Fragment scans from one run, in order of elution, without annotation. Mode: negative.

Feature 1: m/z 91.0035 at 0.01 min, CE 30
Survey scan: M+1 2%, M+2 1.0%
44.998(100%)

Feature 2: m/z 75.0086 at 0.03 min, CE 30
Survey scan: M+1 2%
72.993(2%)
75.009(100%)

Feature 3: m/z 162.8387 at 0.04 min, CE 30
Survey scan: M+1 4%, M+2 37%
73.029(2%)
91.055(2%)
119.050(2%)
162.839(100%)

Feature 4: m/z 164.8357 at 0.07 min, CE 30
61.988(5%)
94.934(4%)
120.045(4%)
147.045(14%)
164.836(100%)

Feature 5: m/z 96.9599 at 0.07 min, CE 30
78.959(22%)
96.960(100%)

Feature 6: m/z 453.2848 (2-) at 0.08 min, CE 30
217.860(24%)
263.866(20%)
407.279(100%)

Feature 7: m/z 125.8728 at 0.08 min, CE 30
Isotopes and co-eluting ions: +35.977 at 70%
41.015(5%)
41.999(9%)
125.873(100%)

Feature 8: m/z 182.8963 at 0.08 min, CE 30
68.799(8%)
81.425(8%)
94.917(100%)
96.300(8%)
123.682(9%)
138.907(99%)

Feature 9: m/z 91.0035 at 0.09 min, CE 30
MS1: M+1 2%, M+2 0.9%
44.998(100%)

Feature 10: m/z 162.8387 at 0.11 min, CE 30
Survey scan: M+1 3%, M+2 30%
59.014(2%)
73.029(1%)
74.033(2%)
91.055(2%)
119.049(1%)
123.125(1%)
143.966(1%)
161.047(1%)
162.839(100%)

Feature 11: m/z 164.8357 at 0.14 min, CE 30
147.045(13%)
160.072(4%)
164.836(100%)

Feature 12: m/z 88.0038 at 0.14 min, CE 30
43.019(72%)
44.014(28%)
59.014(16%)
60.993(100%)
88.004(81%)

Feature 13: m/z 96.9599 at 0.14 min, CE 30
75.014(2%)
78.959(22%)
82.909(2%)
96.960(100%)

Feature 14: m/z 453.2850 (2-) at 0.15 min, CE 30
111.440(4%)
129.337(4%)
145.931(6%)
195.786(4%)
217.860(25%)
235.871(6%)
263.866(17%)
307.857(5%)
319.800(5%)
407.215(7%)
407.280(100%)
838.037(4%)

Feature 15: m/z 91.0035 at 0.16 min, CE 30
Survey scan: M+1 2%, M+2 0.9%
44.998(100%)

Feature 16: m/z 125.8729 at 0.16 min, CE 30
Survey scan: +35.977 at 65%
41.014(4%)
41.998(8%)
125.873(100%)

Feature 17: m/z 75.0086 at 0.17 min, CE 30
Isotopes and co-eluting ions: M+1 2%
72.993(2%)
75.009(100%)

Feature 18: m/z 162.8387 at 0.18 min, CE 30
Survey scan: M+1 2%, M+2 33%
44.998(1%)
59.014(1%)
91.055(2%)
119.050(2%)
162.839(100%)

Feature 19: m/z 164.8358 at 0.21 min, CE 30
120.045(4%)
121.066(3%)
147.045(12%)
164.836(100%)

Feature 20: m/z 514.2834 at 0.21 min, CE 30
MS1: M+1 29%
57.144(3%)
59.870(2%)
113.691(2%)
172.107(2%)
250.005(3%)
288.513(3%)
514.283(100%)

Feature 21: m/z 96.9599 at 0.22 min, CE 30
68.959(2%)
70.893(2%)
78.959(24%)
96.960(100%)

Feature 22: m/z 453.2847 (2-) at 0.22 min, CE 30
145.930(4%)
160.842(2%)
217.860(16%)
219.876(4%)
235.871(11%)
263.866(19%)
307.856(4%)
407.279(100%)
408.285(3%)

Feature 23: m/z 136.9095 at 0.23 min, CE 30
90.904(7%)
92.920(100%)
93.034(23%)
136.910(5%)

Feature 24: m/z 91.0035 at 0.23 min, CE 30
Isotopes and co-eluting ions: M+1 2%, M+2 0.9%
44.998(100%)

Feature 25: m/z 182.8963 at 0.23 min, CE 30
94.917(88%)
138.907(100%)
139.077(11%)

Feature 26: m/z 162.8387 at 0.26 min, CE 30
44.998(1%)
59.014(2%)
73.029(1%)
74.033(1%)
74.954(1%)
85.029(1%)
91.055(2%)
119.050(2%)
127.870(1%)
162.839(100%)

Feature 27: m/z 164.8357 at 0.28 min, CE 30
121.065(5%)
124.937(3%)
147.045(11%)
164.836(100%)

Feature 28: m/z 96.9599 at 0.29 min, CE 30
69.035(1%)
78.959(23%)
96.960(100%)

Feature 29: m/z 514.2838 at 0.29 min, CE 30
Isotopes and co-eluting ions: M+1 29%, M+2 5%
57.143(4%)
151.527(3%)
445.812(3%)
514.283(100%)

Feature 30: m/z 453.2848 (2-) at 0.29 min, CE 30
127.875(4%)
134.077(5%)
166.359(4%)
201.573(4%)
217.860(30%)
263.865(18%)
349.534(4%)
407.280(100%)
408.281(6%)

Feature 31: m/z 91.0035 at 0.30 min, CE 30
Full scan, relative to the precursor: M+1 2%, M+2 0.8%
44.998(100%)

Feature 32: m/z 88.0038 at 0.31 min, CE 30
43.019(94%)
44.014(20%)
59.014(25%)
60.993(100%)
88.004(88%)

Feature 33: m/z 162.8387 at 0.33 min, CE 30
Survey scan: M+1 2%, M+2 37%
59.014(2%)
91.055(2%)
134.103(1%)
162.839(100%)

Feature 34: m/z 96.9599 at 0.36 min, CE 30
78.959(29%)
96.960(100%)

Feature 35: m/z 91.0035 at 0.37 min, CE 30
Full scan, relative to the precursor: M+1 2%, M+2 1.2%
44.998(100%)

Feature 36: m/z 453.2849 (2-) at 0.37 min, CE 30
112.485(4%)
137.446(3%)
141.155(3%)
145.930(4%)
147.221(3%)
217.860(22%)
226.890(3%)
235.871(6%)
263.866(17%)
307.852(4%)
407.224(2%)
407.279(100%)
512.198(4%)
725.930(4%)

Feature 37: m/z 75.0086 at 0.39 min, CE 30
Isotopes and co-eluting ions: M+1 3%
72.993(1%)
75.009(100%)

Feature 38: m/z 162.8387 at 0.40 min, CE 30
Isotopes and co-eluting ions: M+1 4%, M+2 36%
44.998(1%)
54.966(1%)
59.014(2%)
91.055(2%)
119.050(1%)
162.839(100%)

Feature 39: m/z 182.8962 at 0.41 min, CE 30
94.917(97%)
99.091(9%)
138.906(100%)

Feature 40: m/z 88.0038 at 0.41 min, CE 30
43.019(96%)
44.014(24%)
59.014(10%)
60.993(85%)
88.004(100%)

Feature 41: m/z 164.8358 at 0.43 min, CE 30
120.045(3%)
147.045(10%)
164.836(100%)

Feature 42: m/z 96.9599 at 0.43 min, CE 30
56.896(2%)
63.975(2%)
78.959(20%)
96.960(100%)

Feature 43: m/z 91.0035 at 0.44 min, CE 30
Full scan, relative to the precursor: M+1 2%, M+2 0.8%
44.998(100%)

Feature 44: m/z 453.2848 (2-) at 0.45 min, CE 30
118.428(3%)
145.929(3%)
185.030(3%)
217.860(18%)
263.834(3%)
263.866(19%)
407.278(100%)

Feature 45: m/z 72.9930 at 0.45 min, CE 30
44.998(16%)
72.993(100%)

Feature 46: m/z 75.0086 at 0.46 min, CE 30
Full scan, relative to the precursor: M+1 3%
72.993(2%)
75.009(100%)

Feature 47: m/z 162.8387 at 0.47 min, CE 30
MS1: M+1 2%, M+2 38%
48.000(1%)
59.014(1%)
91.055(2%)
95.003(1%)
162.839(100%)

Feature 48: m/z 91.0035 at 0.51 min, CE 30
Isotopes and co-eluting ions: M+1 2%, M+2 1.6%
44.998(100%)

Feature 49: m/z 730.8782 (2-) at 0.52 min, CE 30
158.978(30%)
159.979(5%)
160.975(3%)
272.958(100%)
273.960(35%)
274.957(38%)
275.958(3%)
386.938(21%)
387.939(12%)
388.937(18%)
389.936(2%)
500.919(6%)
501.920(6%)
502.916(9%)

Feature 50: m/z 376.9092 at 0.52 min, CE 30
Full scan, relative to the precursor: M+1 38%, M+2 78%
148.949(100%)
262.929(42%)

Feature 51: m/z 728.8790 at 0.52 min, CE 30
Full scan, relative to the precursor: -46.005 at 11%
158.978(26%)
272.958(100%)
273.960(8%)
386.938(17%)
387.940(3%)
500.919(3%)

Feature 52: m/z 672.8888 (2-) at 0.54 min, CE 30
158.978(62%)
159.980(7%)
174.956(14%)
244.964(6%)
272.958(100%)
273.959(21%)
274.956(15%)
288.935(10%)
386.939(17%)
387.940(5%)
500.922(10%)
501.919(6%)
502.922(5%)
535.042(5%)

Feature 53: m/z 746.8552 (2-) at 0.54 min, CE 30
158.978(42%)
160.976(9%)
174.957(10%)
272.958(100%)
273.959(36%)
274.957(41%)
288.936(90%)
289.938(18%)
290.933(19%)
386.938(13%)
402.916(47%)
403.916(21%)
404.915(31%)
518.894(11%)

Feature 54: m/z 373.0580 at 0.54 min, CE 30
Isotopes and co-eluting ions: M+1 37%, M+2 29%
114.989(9%)
130.983(16%)
158.978(100%)
231.083(9%)
259.078(47%)

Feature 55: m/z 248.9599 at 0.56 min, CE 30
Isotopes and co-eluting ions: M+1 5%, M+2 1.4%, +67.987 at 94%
112.985(100%)

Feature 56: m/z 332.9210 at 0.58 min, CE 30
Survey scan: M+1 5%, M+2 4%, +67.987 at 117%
112.985(100%)
180.973(3%)

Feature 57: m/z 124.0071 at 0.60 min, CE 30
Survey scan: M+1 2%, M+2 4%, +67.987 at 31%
79.957(7%)
124.007(100%)

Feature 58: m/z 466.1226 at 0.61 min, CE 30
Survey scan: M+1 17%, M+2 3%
124.007(100%)

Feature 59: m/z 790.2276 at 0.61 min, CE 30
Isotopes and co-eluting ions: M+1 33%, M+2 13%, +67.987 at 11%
124.007(100%)

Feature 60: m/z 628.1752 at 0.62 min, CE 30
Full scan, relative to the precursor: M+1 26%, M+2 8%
124.007(100%)

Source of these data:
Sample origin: Mus musculus
Acquired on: Thermo Orbitrap Exploris 120
Extract: 80% methanol-water
Strain: C57BL/6J
Dose: 24 mg/kg
Time: 8 weeks
Treatment: sodium fluoride (gavage)
Material: ileal contents
Title: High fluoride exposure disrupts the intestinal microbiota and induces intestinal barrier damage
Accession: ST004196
